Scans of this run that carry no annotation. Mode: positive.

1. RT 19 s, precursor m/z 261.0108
m/z	80.9477	82.9442	86.0269	164.0321	198.0654	203.0163	203.0487	224.8854	225.0402	259.1173
Int.	1000	190	35	28	25	24	114	31	32	33

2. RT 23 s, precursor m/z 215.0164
m/z	96.9203	113.9632	119.0215	125.9868	128.9870	138.9679	142.0241	155.0371	156.9820	178.0286	178.9648	179.0451	192.9996	206.0272	211.0142	215.0170
Int.	79	71	160	79	106	62	120	54	76	144	54	68	207	49	163	1000

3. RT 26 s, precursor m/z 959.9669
m/z	163.0653	169.9921	219.0293	237.9738	352.7917	369.9710	406.8581	578.8703	581.8885	597.3059	607.9503	616.7469	641.8033	659.7482	675.9377	685.9323	704.7296	720.0687	726.3848	741.7402	741.9811	749.5956	787.9678	827.9453	898.7592	921.9885	957.9932	959.9673
Int.	46	62	55	44	44	59	46	50	37	61	31	40	42	51	48	31	37	33	48	37	39	33	37	53	33	59	245	1000

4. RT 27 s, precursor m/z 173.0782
m/z	84.9594	100.9898	103.9955	109.0985	125.9780	126.0136	129.0174	131.0057	131.1061	132.0479	139.0086	144.0009	145.9993	150.0156	162.9613	166.9845	173.0779
Int.	116	85	39	20	38	41	55	38	28	39	35	32	34	64	39	32	1000

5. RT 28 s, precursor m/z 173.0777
m/z	84.9551	102.9748	108.9590	130.0611	132.1040	144.0005	146.9615	157.0100	162.0072	164.9886	173.0796
Int.	257	41	68	49	126	63	27	51	51	58	1000

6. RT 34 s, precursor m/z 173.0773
m/z	84.9590	96.0425	108.9974	110.0083	110.9749	111.9838	130.0962	131.9260	132.0990	143.9937	149.9419	154.9641	155.1145	157.0101	161.0679	162.0070	165.9692	166.9842	167.9501	167.9805	171.0139	173.0775
Int.	242	78	89	58	62	95	33	42	49	104	31	115	53	75	64	69	47	64	35	55	49	1000

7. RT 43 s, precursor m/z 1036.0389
m/z	80.9486	115.0346	116.0372	131.0054	321.3598	458.4000	479.9785	498.5026	507.9973	523.8849	526.4983	527.5109	528.5056	534.0779	536.0101	573.0204	672.7933	700.7051	742.8740	811.8218	841.7258	920.9691	922.0164	923.2526	943.9146	943.9908	945.0139	991.9803
Int.	84	75	78	78	75	67	96	67	84	64	148	96	78	55	90	67	64	70	90	61	61	67	226	58	64	1000	159	61

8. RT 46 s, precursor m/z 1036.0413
m/z	115.0362	137.0462	149.0145	254.9007	291.0443	357.9856	525.7198	526.5250	527.4613	531.5051	534.8043	565.9042	572.4780	607.1437	649.4985	736.0516	736.7205	759.8057	764.4998	840.7170	858.3351	908.2942	921.9677	943.9927	944.9944	969.5773	970.2358	975.5334
Int.	222	69	45	45	38	57	33	76	43	76	41	48	55	64	43	57	67	53	50	43	50	55	33	1000	146	43	36	60

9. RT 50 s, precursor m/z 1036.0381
m/z	115.0359	116.0397	456.8833	473.8829	480.9522	526.4966	527.0042	527.5120	532.0002	535.1733	560.8041	604.7657	671.6743	677.9880	678.8759	678.9707	686.7477	745.1250	814.9432	849.6304	849.7690	914.7626	921.9788	940.6946	943.8692	944.0015	944.9861	1027.4865
Int.	342	85	65	106	89	171	89	73	98	73	73	171	114	57	69	53	89	94	65	146	65	89	118	85	98	1000	102	98

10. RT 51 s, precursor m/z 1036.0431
m/z	115.0342	149.0130	177.1012	238.9499	399.9034	475.8474	526.5101	526.9792	531.5090	543.8627	560.7808	572.4806	572.5296	573.0321	601.6025	678.2077	754.1128	778.1205	844.2193	922.0199	922.9808	923.0488	924.0149	943.8796	943.9842	945.0074	945.9307	956.5640
Int.	174	104	139	83	109	139	426	148	178	91	139	130	83	104	83	78	165	83	83	230	100	87	83	87	1000	139	143	83

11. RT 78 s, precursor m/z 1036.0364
m/z	115.0378	189.1037	204.0204	363.8636	377.4667	410.9004	433.9635	493.7312	511.5685	526.5130	536.0190	536.5107	548.4400	565.2661	572.5111	586.6869	666.6972	681.7587	780.0463	790.0005	901.9306	921.9915	922.0468	943.8951	943.9948	944.9988	945.9857	995.9551
Int.	191	68	93	57	74	63	120	60	87	123	63	55	55	93	68	49	55	46	57	57	49	68	55	60	1000	259	55	98

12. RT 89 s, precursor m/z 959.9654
m/z	424.4354	458.4772	464.9377	493.0073	515.7273	574.8322	581.9417	595.9174	656.3149	662.0859	663.4305	704.0416	776.7250	814.6456	829.9738	955.9592	957.9207	958.0298	959.9709
Int.	66	92	69	82	118	79	43	99	36	36	39	59	59	62	79	66	56	164	1000

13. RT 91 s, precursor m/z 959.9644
m/z	185.0381	296.9821	322.8654	327.2233	375.9208	377.2651	402.0028	456.4293	524.3245	660.8005	662.8303	667.6843	677.9604	684.2478	730.9374	735.7458	742.8330	821.3109	825.9611	839.1213	950.9688	957.9874	959.9617
Int.	42	59	70	48	81	64	64	39	39	36	76	34	62	48	45	31	31	84	59	48	59	361	1000

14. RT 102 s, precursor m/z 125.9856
m/z	84.9585	97.0053	101.0163	102.9711	109.0764	112.0379	120.9790	123.0219
Int.	1000	103	110	185	132	97	198	75

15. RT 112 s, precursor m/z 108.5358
m/z	87.0020	96.0072	97.0126	105.0158	105.0329
Int.	542	917	1000	750	771

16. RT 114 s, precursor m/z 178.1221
m/z	75.0407	76.9271	117.0701	119.0498	124.0474	131.1042	141.0540	146.9585	154.0323	155.0342	156.9554	159.0655	160.0839	167.0215	169.9533	178.1203
Int.	73	93	54	201	89	131	85	116	112	116	85	112	124	270	85	1000

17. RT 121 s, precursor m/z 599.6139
m/z	86.0920	102.0530	125.0001	129.1039	132.1048	171.1108	203.1027	212.9410	213.1036	217.0855	231.0994	257.1363	299.8659	327.2200	331.2081	388.1438	445.2509	446.2555	465.7056	487.2513	490.2061	493.4285	568.7596	569.2567	587.3567	594.2869	596.3149	599.6184
Int.	172	122	122	163	140	177	127	158	122	452	231	140	122	154	217	149	398	154	136	136	149	131	186	127	131	136	158	1000

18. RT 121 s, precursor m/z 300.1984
m/z	81.0751	89.0593	102.0895	139.0403	139.0729	145.0508	157.1353	173.0152	193.1186	193.1404	194.1424	202.1031	216.1228	217.0382	217.1247	220.9890	223.0945	230.1465	234.1932	239.0415	245.1438	251.1577	254.0198	254.1247	257.9747	276.0203	298.1846	300.2016
Int.	42	34	101	32	36	62	44	44	123	418	75	47	115	38	60	36	38	38	67	68	43	51	36	52	42	54	40	1000

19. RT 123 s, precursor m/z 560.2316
m/z	86.0951	88.0348	145.0962	171.0762	172.0756	175.1057	208.0280	211.1390	217.0461	242.0825	246.0659	267.1269	279.0558	289.1229	323.0740	326.1214	329.1181	352.9832	375.0900	428.4870	428.6786	451.5056	510.0007	528.4944	544.2593	555.5692	557.8167	560.2313
Int.	68	80	117	203	70	102	73	83	80	85	68	83	100	70	73	70	105	70	68	83	70	83	73	130	73	73	83	1000

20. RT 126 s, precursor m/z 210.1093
m/z	101.0004	109.0632	116.0064	129.9398	129.9734	131.0446	149.0125	153.8932	156.9774	168.9081	173.9803	179.0307	195.1042	210.1107
Int.	50	78	86	64	31	57	69	104	62	29	59	74	64	1000

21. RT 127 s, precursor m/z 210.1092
m/z	123.0203	124.0725	145.0529	150.9341	153.0950	162.0059	168.9194	174.0712	175.0999	181.0373	186.9270	186.9934	187.8274	187.9917	188.8733	191.9323	195.1210	198.9293	202.9762	208.1290	210.1086
Int.	129	108	95	54	79	100	112	154	116	120	83	116	108	112	116	91	149	95	120	87	1000

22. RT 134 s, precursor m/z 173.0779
m/z	76.0401	84.9594	118.9829	122.0275	131.9326	149.0274	149.9409	149.9580	150.0120	150.9465	152.0610	159.0506	165.0053	171.0537	173.0784
Int.	42	60	24	29	43	56	47	25	122	24	36	43	32	40	1000

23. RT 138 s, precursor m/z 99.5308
m/z	79.0191	87.0035	88.0219	90.9453	91.9458	96.0073
Int.	184	667	440	156	199	1000

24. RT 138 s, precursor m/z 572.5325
m/z	89.0631	131.0011	149.0108	155.9809	167.0205	208.0577	239.1646	321.9238	338.1840	346.9875	422.1988	429.9514	436.9435	439.4868	496.2224	526.5084	526.5682	526.7271	526.9955	527.0211	531.5150	531.7165	535.5079	546.4660	553.7782	565.9636	566.9449	569.2874
Int.	109	219	179	124	106	117	113	175	117	109	168	106	106	113	109	1000	106	120	124	186	179	106	157	117	109	106	139	106

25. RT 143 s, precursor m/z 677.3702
m/z	83.0465	87.0457	89.0590	95.0479	133.0845	155.0737	177.1120	195.1161	207.0532	221.1425	233.0714	239.1510	265.1644	283.1768	287.1460	305.1533	349.1806	375.2045	415.2523	437.2293	565.2954	655.8928	666.3677	666.8757	674.3556	674.8801	675.3848	677.3668
Int.	19	28	69	22	129	24	51	16	27	24	16	21	22	21	23	19	33	17	31	27	16	17	154	90	259	213	129	1000

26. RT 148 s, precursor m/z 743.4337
m/z	89.0595	90.0634	129.1044	133.0849	145.1149	155.0711	162.0514	291.2655	316.1917	338.2027	353.9150	409.1842	439.0168	463.8839	475.4611	525.2852	577.9712	597.2100	621.2205	628.8326	704.0157	722.4432	740.3962	740.5042	740.9156	741.4044	741.4839	741.9193
Int.	815	213	610	432	269	269	234	198	206	206	340	184	227	255	184	191	241	198	213	376	191	227	702	206	1000	489	198	220

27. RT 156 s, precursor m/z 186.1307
m/z	76.0488	84.9607	114.9564	114.9706	127.0960	131.0019	132.0058	142.9543	143.9926	144.9609	145.1012	149.0089	155.9384	161.9693	163.1116	164.0281	164.1184	167.0362	171.0612	171.8077	172.9996	177.0035	181.0838	181.1259	181.9460	182.1271	186.1297
Int.	72	90	101	76	105	72	72	87	79	83	206	278	76	97	1000	97	61	54	94	40	97	61	97	560	51	108	621

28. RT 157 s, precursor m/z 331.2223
m/z	84.0427	113.0686	114.0530	126.0312	130.0470	131.0554	138.0535	142.0509	144.0540	156.0661	159.0754	173.0918	184.0591	185.0707	202.0712	203.0702	219.0973	220.1065	230.0843	247.0268	268.1861	285.2132	297.9290	301.9603	307.2118	314.1966	329.1998	331.2222
Int.	9	9	34	9	63	11	33	166	10	67	51	26	353	8	94	14	37	9	10	9	13	20	10	12	10	15	9	1000

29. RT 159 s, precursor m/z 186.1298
m/z	75.0228	99.0636	115.0557	127.0888	135.0792	163.1152	163.9424	167.1070	181.1254	186.1316
Int.	39	70	61	75	78	827	201	67	438	1000

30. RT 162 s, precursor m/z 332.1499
m/z	130.0481	136.0754	139.0764	142.0442	155.0169	160.0027	171.0192	184.0672	185.0624	190.1630	202.9991	220.0275	220.0706	223.1141	224.9438	227.2026	228.9963	232.1006	236.9612	238.0056	241.1082	253.0653	286.9280	291.0039	308.2112	313.0096	330.2274	332.1515
Int.	99	81	88	74	169	729	180	144	67	106	95	63	106	81	92	158	116	70	99	92	77	81	60	56	116	102	53	1000

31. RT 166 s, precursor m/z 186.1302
m/z	75.0275	116.9736	127.0944	128.0657	128.0999	142.0785	144.0753	145.1049	161.9650	163.1153	163.9390	164.1133	171.8970	181.0754	181.1246	183.0111	186.1284
Int.	223	70	109	79	85	82	50	85	73	1000	65	82	32	73	179	111	320

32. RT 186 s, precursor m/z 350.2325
m/z	90.9773	130.0614	132.0197	132.0807	150.0906	174.0906	176.9372	178.0855	182.0572	191.0284	192.1028	193.1115	205.0338	236.2287	237.0512	238.0474	238.1108	239.0821	240.0068	240.1482	248.0014	250.0459	289.1256	297.9823	304.2244	335.2270	343.8768	350.2348
Int.	38	27	32	527	56	34	39	386	46	41	606	73	38	48	55	32	210	32	32	29	61	53	65	41	44	77	48	1000

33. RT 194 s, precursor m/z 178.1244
m/z	91.0530	101.0073	119.0477	122.0183	131.0060	132.0056	135.9458	149.0047	149.0323	151.9810	158.0244	167.0211	178.1224
Int.	124	78	207	115	97	124	88	138	111	129	161	189	1000

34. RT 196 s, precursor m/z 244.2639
m/z	112.9672	130.9945	145.0130	162.9749	164.9730	167.0309	184.9854	189.9906	196.9420	200.0204	226.1543	227.0200	244.2655
Int.	56	81	53	130	65	93	53	102	68	62	96	62	1000

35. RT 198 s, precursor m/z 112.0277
m/z	78.9983	84.0126	88.0230	93.0206	97.0102	97.0269	98.0076	99.0207	100.0330	106.0330	107.0157	112.0287
Int.	299	428	571	493	455	935	506	753	1000	468	208	948

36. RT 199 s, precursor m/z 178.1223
m/z	89.0551	101.0008	116.9826	149.0112	149.1483	149.9857	167.0246	178.1238
Int.	84	186	68	145	41	61	78	1000

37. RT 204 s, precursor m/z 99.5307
m/z	77.9985	87.0042	89.0063	96.0067	97.0272	98.0173
Int.	1000	912	706	1000	941	941

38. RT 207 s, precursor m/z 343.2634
m/z	107.0870	119.0875	133.0834	133.0970	147.1187	148.1214	149.1348	153.0674	156.9697	173.1426	174.1320	175.1435	184.9802	187.1342	203.1488	207.1210	215.1365	215.9985	221.1590	235.1673	240.2297	244.0463	263.8000	287.1864	288.2059	319.0048	325.2504	343.2681
Int.	98	77	81	94	108	88	151	91	77	118	94	77	98	74	88	74	81	91	141	108	94	128	111	74	88	74	192	1000

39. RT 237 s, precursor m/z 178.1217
m/z	97.9938	119.0489	134.9551	149.0137	154.9410	161.9983	162.0895	162.9705	167.0235	168.0683	178.1245
Int.	220	374	95	195	100	137	87	108	440	108	1000

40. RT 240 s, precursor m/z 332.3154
m/z	89.0567	122.0632	123.0838	149.0145	149.1094	181.0501	191.0225	191.8735	195.0267	222.8985	228.2063	238.9238	239.2352	268.8157	274.9866	276.9868	284.2969	285.2890	286.3042	288.8902	290.3036	291.9782	295.9723	297.0247	307.0052	314.0876	316.1815	326.8635
Int.	308	554	600	708	308	277	323	169	323	308	323	200	384	169	246	384	1000	600	308	508	277	477	415	400	400	769	231	338

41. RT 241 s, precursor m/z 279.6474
m/z	97.0686	118.9209	119.0871	121.9729	136.0274	144.9845	163.0874	172.9557	175.0711	177.0125	180.9578	181.0399	184.0740	190.9495	201.0489	213.9469	217.9909	223.1500	240.0956	242.9900	250.1113	251.0965
Int.	161	126	203	385	119	224	154	161	203	119	147	266	734	126	119	77	259	112	1000	133	182	154

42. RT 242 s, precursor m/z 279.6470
m/z	99.9839	136.9253	158.0353	172.9513	175.0168	175.1426	177.1288	181.0213	182.0973	184.0790	186.9386	194.9848	198.9369	200.0273	202.7826	226.0124	239.1004	240.0667	240.0972	241.1012	242.9994	246.9888	251.8005	254.9601	258.0444	264.9333	276.2401
Int.	238	159	222	294	222	214	222	357	206	389	135	254	151	167	333	230	159	167	1000	222	167	254	254	262	127	143	198

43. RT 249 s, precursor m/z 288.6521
m/z	95.0842	102.0939	109.0979	149.1362	161.1325	162.9467	166.0296	180.9577	184.0693	186.0747	196.0465	196.9319	205.0478	213.0593	214.9397	221.9896	223.0426	223.1133	229.0554	232.9525	237.9906	240.0996	256.0056	258.0254	270.9632	274.0127	277.0375	286.9688
Int.	121	146	136	160	141	155	146	136	515	131	131	189	136	189	223	126	136	146	199	175	354	1000	330	165	369	204	146	219

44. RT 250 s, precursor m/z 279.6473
m/z	81.0707	81.9870	104.1079	112.9899	125.0007	139.0319	147.0068	149.0095	154.9407	158.0402	160.8228	162.9490	167.0447	180.9589	182.0280	184.0434	184.0731	185.0793	198.9773	217.9830	224.1073	228.9743	240.1012	246.9959
Int.	242	122	645	125	266	167	90	119	140	167	110	107	239	107	155	99	1000	146	137	99	215	209	275	194

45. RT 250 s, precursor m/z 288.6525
m/z	95.0898	104.1051	119.0843	136.9265	162.9036	163.0168	165.0283	170.9170	180.1819	180.9560	184.0748	188.9232	196.9176	201.9338	202.9924	210.0648	227.1984	228.9662	236.0881	237.9940	240.0977	254.9740	256.0041	270.9613	274.0086	280.1486	281.1398	285.9502
Int.	212	154	160	192	244	167	173	179	167	289	590	256	167	167	167	199	378	186	192	282	827	160	1000	186	340	244	218	160

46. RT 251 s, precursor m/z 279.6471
m/z	84.9582	86.0933	87.1003	89.9600	104.1066	109.1039	112.9922	119.0886	123.8311	131.0000	136.9300	149.0168	154.0522	159.0816	163.0152	167.0414	180.9565	181.0280	184.0727	207.9680	208.0030	208.9705	240.0967	245.2171	250.1107	263.2372	269.1706	271.1441
Int.	79	274	117	101	464	142	145	82	142	82	120	114	110	110	148	114	126	95	1000	88	85	85	394	79	79	107	91	170

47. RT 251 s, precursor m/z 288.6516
m/z	81.0691	107.0883	122.9936	131.0754	134.9874	136.9312	166.0589	176.0111	178.1107	184.0794	186.0710	188.9310	198.9483	216.9774	219.1166	238.9733	240.0618	240.0990	245.2280	251.1164	252.9501	255.9983	260.1129	270.1183	272.1400	275.0162	278.6948	281.1022
Int.	911	373	388	343	313	328	373	313	657	1000	373	388	388	358	328	343	582	492	358	433	612	880	343	373	522	418	418	343

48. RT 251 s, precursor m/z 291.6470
m/z	79.0532	86.0972	88.1129	104.1040	124.9960	131.0882	132.0024	160.0764	165.0291	177.8453	180.9506	184.0561	184.0735	187.0733	203.0644	214.9850	216.9747	217.9949	228.2087	240.0940	241.0791	242.9278	251.0018	258.9856	259.1133	275.9430	283.1405	289.1690
Int.	754	478	522	957	580	406	348	478	420	319	507	478	928	406	449	420	449	478	667	1000	319	406	391	319	522	449	319	449

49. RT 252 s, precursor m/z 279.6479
m/z	80.9446	86.0943	104.1071	118.9235	136.9332	158.0117	167.0437	170.0933	172.9532	180.9532	184.0710	190.9412	191.0341	195.9674	210.9633	228.9785	238.8735	240.0983	244.0290	247.1438	251.0731	258.0420	271.1501
Int.	135	317	448	170	124	131	108	100	270	398	1000	104	127	96	112	301	100	158	201	127	96	131	151

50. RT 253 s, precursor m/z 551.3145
m/z	86.0943	104.1072	115.0376	180.9470	181.0272	184.0717	185.0764	185.1196	230.0055	283.1445	319.2109	337.2021	361.0350	457.2106	469.1906	479.6796	502.3223	506.2373	507.2502	513.7031	526.9508	526.9944	527.4814	528.9918	539.5080	548.2682	549.2709	551.3158
Int.	134	435	99	99	103	185	86	110	86	92	99	106	86	89	89	86	106	137	86	116	99	130	89	106	92	89	243	1000

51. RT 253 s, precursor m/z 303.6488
m/z	80.9408	91.0519	95.0875	96.9218	104.1042	105.0920	133.0658	136.9295	146.9972	167.0207	180.9796	182.9649	184.0753	201.0842	206.0862	212.2432	216.9459	216.9836	227.0223	234.9843	240.0880	248.0664	264.0573	268.0938	280.0461
Int.	530	439	409	273	697	379	803	318	288	318	364	455	651	333	727	1000	167	455	439	379	273	439	606	242	348

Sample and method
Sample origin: Mus musculus
MS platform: maXis
Sample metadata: health: autism spectrum disorder model
Dataset: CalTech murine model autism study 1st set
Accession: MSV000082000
